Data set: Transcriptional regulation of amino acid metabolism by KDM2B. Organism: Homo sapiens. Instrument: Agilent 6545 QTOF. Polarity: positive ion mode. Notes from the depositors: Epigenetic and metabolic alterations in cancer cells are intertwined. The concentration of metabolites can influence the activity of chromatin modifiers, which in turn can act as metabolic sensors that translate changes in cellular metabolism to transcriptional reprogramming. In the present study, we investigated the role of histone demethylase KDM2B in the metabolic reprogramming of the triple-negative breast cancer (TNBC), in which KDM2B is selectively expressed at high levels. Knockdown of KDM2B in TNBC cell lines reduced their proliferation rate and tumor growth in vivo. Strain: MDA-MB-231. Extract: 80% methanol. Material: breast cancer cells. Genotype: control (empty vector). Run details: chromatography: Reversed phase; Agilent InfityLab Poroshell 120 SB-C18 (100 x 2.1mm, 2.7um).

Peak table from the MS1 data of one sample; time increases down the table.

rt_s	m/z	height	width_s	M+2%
942	286.2732	3.7e5	5	-
942	314.3037	1.6e5	4	-
943	289.2361	2.4e5	6	-
944	274.2364	3.2e5	4	-
944	335.2316	2.9e5	4	-
944	303.2057	2.7e5	4	-
944	300.2519	1.7e5	3	-
944	177.0066	1.7e5	158	-
944	207.1736	1.9e5	46	-
945	469.1274	2.8e5	5	-
946	288.2159	5.1e5	8	-
946	241.2156	3.1e5	4	-
946	330.2628	3.2e5	7	-
946	372.3094	1.5e5	17	-
946	339.3444	1.5e5	31	-
947	281.2943	5.0e5	3	-
947	461.0771	3.9e5	5	37
947	417.3471	1.5e5	3	-
948	261.1838	3.7e5	4	-
948	436.3255	1.6e5	11	-
949	371.3696	4.2e5	304	-
949	453.3673	2.6e5	3	-
949	267.2673	2.5e5	43	-
949	136.0615	2.3e5	19	-
949	275.1060	2.3e5	6	-
949	478.3366	1.7e5	10	-
950	233.1893	1.7e5	6	-
951	364.2944	1.3e6	4	-
951	391.1306	1.2e6	4	10
951	323.2326	1.1e6	4	-
951	133.0792	1.0e6	20	-
951	378.2743	7.3e5	5	-
951	289.1908	6.3e5	5	-
951	322.2482	3.9e5	5	-
951	308.2324	3.2e5	3	-
951	350.2798	2.4e5	4	-
951	375.1586	2.1e5	3	-
951	203.1424	1.9e5	4	-
951	139.1113	1.7e5	37	-
951	369.1348	7.0e5	4	30
951	337.1083	4.8e5	4	-
951	351.1241	4.3e5	4	-
951	353.1623	4.0e5	4	-
951	163.1114	3.7e5	4	-
951	259.1658	3.6e5	4	-
951	362.2527	1.9e5	9	-
951	246.1842	1.8e5	4	-
951	383.1501	1.6e5	3	-
952	274.2731	2.5e5	7	-
953	293.1738	1.4e6	8	-
953	279.2058	8.0e5	62	-
953	315.1949	7.6e5	4	-
953	313.1423	6.5e5	32	-
953	382.3151	3.3e5	5	-
953	334.2209	2.7e5	5	-
953	315.3066	2.4e5	15	-
953	136.0213	2.2e5	8	-
954	326.3775	1.2e6	4	-
954	249.1841	7.0e5	10	-
954	266.2105	2.7e5	5	-
954	342.2995	2.1e5	6	-
955	276.2162	2.3e5	7	-
955	417.3200	1.7e5	4	-
956	297.2412	6.0e5	8	-
956	257.2103	5.2e5	5	-
956	243.1945	4.5e5	5	-
956	314.2682	3.8e5	6	-
956	239.1995	3.2e5	12	-
956	251.1997	1.9e5	10	-
956	111.0804	1.8e5	26	-
956	260.2211	1.7e5	5	-
956	314.1454	1.6e5	30	-
956	290.2314	1.5e5	6	-
956	312.3249	8.8e5	27	-
956	273.2053	3.9e5	6	-
956	426.3409	3.4e5	3	-
956	287.2208	2.2e5	4	-
957	360.3613	1.3e6	5	-
957	330.3350	3.7e5	3	-
958	334.2940	2.1e5	3	-
959	225.2208	7.9e5	6	-
959	357.1712	3.5e5	5	-
959	348.2736	3.1e5	11	-
959	241.2264	2.7e5	13	-
959	470.3684	2.4e5	5	-
959	594.1586	1.8e5	5	-
960	256.2263	7.1e5	5	-
960	270.2418	2.9e5	8	-
960	358.2940	2.5e5	10	-
960	269.2101	2.5e5	38	-
960	350.3402	5.6e5	4	-
960	233.1892	2.4e5	6	-
960	359.2576	1.8e5	4	-
961	302.2317	7.1e5	6	-
961	389.1112	5.9e5	23	-
961	514.3929	1.9e5	4	-
961	334.2211	1.7e5	4	-
962	297.2889	8.0e5	3	-
962	304.2475	6.2e5	5	-
962	339.2627	4.2e5	3	-
962	406.1379	3.1e5	23	17
962	385.1328	2.8e5	5	-
962	301.2363	2.1e5	5	-
963	315.2521	4.3e5	4	-
963	284.1879	1.9e5	6	-
963	394.1338	1.6e5	6	-
964	299.2574	5.1e5	4	-
964	313.2728	3.2e5	4	-
964	346.3308	2.8e5	4	-
964	241.2157	2.8e5	8	-
964	344.3148	2.1e5	14	-
964	558.4205	1.6e5	5	-
964	390.1106	1.5e5	24	-
965	335.2317	8.3e5	5	-
965	303.2059	3.8e5	5	-
965	380.2900	2.8e5	4	-
966	299.3048	1.1e6	4	-
966	253.2263	9.2e5	8	-
966	236.2001	2.0e5	5	-
966	444.3081	1.6e5	4	-
967	441.1323	1.5e6	5	-
967	236.0735	5.5e5	208	-
967	362.2894	2.6e5	11	-
968	327.2519	2.0e5	20	-
969	107.0493	1.3e6	4	-
969	290.2678	9.1e5	11	-
969	275.2212	1.6e5	4	-
970	237.2206	3.9e5	8	-
970	273.2419	3.4e5	6	-
970	336.2275	1.4e6	4	-
970	252.1948	1.2e6	4	-
970	364.2580	5.9e5	4	-
970	341.1824	4.9e5	4	-
970	300.2888	2.0e5	20	-
971	253.2158	7.7e5	4	-
971	257.2103	4.5e5	5	-
971	390.2846	2.6e5	5	-
971	383.1266	2.2e5	4	-
971	373.2571	2.1e5	4	-
972	278.1744	7.3e5	3	-
973	298.2731	6.7e5	5	-
973	402.3570	3.1e5	3	-
973	411.1222	2.8e5	4	-
974	306.2633	4.7e5	7	-
974	241.2265	3.6e5	4	-
974	136.0615	2.1e5	22	-
974	429.1118	6.0e5	4	-
975	133.0792	9.7e5	5	-
975	267.2424	4.6e5	26	-
975	348.2522	3.8e5	4	-
975	268.2626	1.9e5	3	-
976	233.1892	1.7e5	6	-
977	273.2050	1.9e5	7	-
977	339.3354	6.4e5	7	-
978	303.2303	1.6e5	6	-
979	253.2153	1.4e6	5	-
979	181.0376	6.2e5	92	-
979	235.2046	5.0e5	3	-
979	519.1423	3.7e5	7	-
979	227.1996	2.1e5	5	-
979	287.2207	1.1e6	5	-
979	111.1168	7.3e5	4	-
979	369.1247	4.3e5	4	-
979	123.0803	3.7e5	32	-
979	386.1508	1.8e5	4	-
980	468.3072	3.4e5	5	-
981	531.4071	3.3e5	41	-
981	353.3510	5.1e5	18	-
982	459.3939	1.6e5	4	-
984	214.2159	7.2e5	4	-
984	307.1893	3.0e5	15	-
984	308.2789	2.1e5	5	-
984	209.1892	1.6e5	11	-
984	384.3456	5.1e5	16	-
984	276.2156	3.1e5	4	-
984	564.4284	3.1e5	36	-
984	356.2779	1.7e5	4	-
986	352.3045	3.8e5	5	-
988	403.2311	4.2e5	4	-
988	334.3094	1.8e5	11	-
988	297.2413	7.9e5	6	-
988	258.2420	5.5e5	6	-
988	314.2683	4.1e5	5	-
988	330.2628	4.0e5	4	-
988	311.2571	3.4e5	5	-
988	359.3143	2.4e5	11	-
988	358.2940	1.5e5	7	-
989	253.2150	1.4e6	5	-
989	235.2047	8.5e5	4	-
989	396.3305	7.5e5	4	-
989	293.2080	2.5e5	4	-
989	256.2263	2.2e5	6	-
989	217.1943	1.7e5	4	-
991	299.2576	1.4e6	6	-
991	302.2679	6.5e5	8	-
991	257.2103	3.9e5	6	-
991	309.3258	3.0e5	4	-
991	239.1996	2.7e5	15	-
991	316.2833	1.3e6	6	-
991	320.2426	1.6e5	5	-
